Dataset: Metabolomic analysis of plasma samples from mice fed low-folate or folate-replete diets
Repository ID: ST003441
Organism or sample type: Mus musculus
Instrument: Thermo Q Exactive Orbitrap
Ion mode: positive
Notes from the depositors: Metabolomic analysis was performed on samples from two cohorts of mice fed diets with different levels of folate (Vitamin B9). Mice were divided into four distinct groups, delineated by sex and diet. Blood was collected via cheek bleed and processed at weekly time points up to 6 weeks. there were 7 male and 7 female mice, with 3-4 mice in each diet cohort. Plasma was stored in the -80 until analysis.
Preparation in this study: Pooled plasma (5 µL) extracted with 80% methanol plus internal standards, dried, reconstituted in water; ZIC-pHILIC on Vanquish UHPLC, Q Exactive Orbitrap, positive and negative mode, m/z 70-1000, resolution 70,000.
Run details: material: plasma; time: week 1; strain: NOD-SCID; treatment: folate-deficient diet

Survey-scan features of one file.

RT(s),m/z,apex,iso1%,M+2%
1079,192.168,2.4e5,-,-
1079,846.747,2.4e5,-,-
1079,689.773,2.3e5,-,-
1079,633.850,1.9e5,-,-
1079,937.777,1.9e5,-,-
1079,102.974,1.7e5,-,-
1079,70.754,1.2e5,-,-
1080,696.819,8.5e5,-,-
1080,128.961,6.6e5,-,-
1080,727.819,4.7e5,-,-
1080,169.980,3.5e5,-,-
1080,700.766,3.0e5,-,-
1080,340.860,2.9e5,-,-
1080,910.721,2.6e5,-,-
1080,274.890,2.4e5,-,-
1080,426.868,2.3e5,-,-
1080,235.011,2.3e5,-,-
1080,655.331,2.1e5,-,-
1080,166.098,2.1e5,-,-
1080,634.847,1.5e5,-,-
1081,466.856,7.4e5,-,-
1081,497.855,7.3e5,-,-
1081,634.819,7.1e5,-,-
1081,709.782,6.0e5,-,-
1081,572.805,5.8e5,-,-
1081,990.757,5.0e5,-,-
1081,694.846,4.1e5,-,-
1081,319.903,3.5e5,-,-
1081,606.294,3.4e5,-,-
1081,855.765,3.2e5,-,-
1081,128.939,3.2e5,-,-
1081,455.864,2.8e5,-,-
1081,571.850,2.7e5,-,-
1081,234.933,2.7e5,-,-
1081,275.032,2.4e5,-,-
1081,721.776,2.2e5,-,-
1081,604.321,1.4e5,-,-
1082,101.060,7.3e5,-,-
1082,234.908,5.9e5,-,-
1082,509.850,3.3e5,-,-
